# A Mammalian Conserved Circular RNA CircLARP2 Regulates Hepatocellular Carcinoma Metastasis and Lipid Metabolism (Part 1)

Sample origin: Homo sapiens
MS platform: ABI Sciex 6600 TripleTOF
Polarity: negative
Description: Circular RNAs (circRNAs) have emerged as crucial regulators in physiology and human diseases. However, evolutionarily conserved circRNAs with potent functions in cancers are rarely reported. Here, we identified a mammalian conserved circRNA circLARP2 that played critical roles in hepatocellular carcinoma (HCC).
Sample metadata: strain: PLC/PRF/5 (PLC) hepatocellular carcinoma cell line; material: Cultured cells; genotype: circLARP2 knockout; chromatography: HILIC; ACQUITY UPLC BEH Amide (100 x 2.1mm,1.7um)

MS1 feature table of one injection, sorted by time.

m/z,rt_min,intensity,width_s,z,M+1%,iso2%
728.551,2.35,5.4e3,5,-,-,-
802.587,2.35,5.1e3,7,1,45,-
840.565,2.35,3.6e3,4,-,-,-
729.564,2.35,2.3e3,6,-,-,-
872.632,2.35,1.4e3,4,-,-,-
327.229,2.35,1.4e3,8,-,-,-
281.089,2.35,1.3e3,11,-,-,-
838.564,2.35,1.2e3,4,1,56,-
768.550,2.36,7.5e3,6,1,40,-
842.590,2.36,5.7e3,6,1,43,-
830.588,2.36,3.3e3,6,1,51,-
847.592,2.36,3.1e3,6,-,-,-
256.092,2.36,2.3e3,10,-,-,-
760.525,2.36,2.3e3,6,-,-,-
144.045,2.36,2.1e3,55,-,-,-
872.609,2.36,1.2e3,9,-,-,-
784.587,2.36,1.1e3,6,-,-,-
720.497,2.37,5.0e3,6,1,53,-
756.558,2.37,3.4e3,6,1,47,-
758.568,2.37,2.8e3,7,-,-,-
822.562,2.37,2.7e3,6,1,34,-
751.543,2.37,2.4e3,9,-,-,-
814.559,2.37,1.9e3,6,1,43,-
281.250,2.37,1.8e3,4,1,31,-
732.495,2.37,1.5e3,8,1,51,-
292.071,2.37,1.3e3,14,-,-,-
124.052,2.37,1.1e3,10,-,-,-
861.544,2.37,1.0e3,26,-,-,-
821.570,2.38,6.6e3,6,1,44,14
506.325,2.38,1.9e3,16,-,-,-
267.167,2.38,1.6e3,7,-,-,-
524.275,2.38,1.2e3,16,1,47,-
290.105,2.38,1.2e3,6,-,-,-
726.542,2.40,5.5e3,8,1,46,-
301.158,2.40,5.1e3,11,1,21,-
794.546,2.40,4.9e3,8,1,43,-
698.510,2.40,4.3e3,6,-,-,-
699.500,2.40,3.9e3,8,-,-,-
673.482,2.40,2.3e3,6,1,59,-
255.235,2.40,2.0e3,9,-,-,-
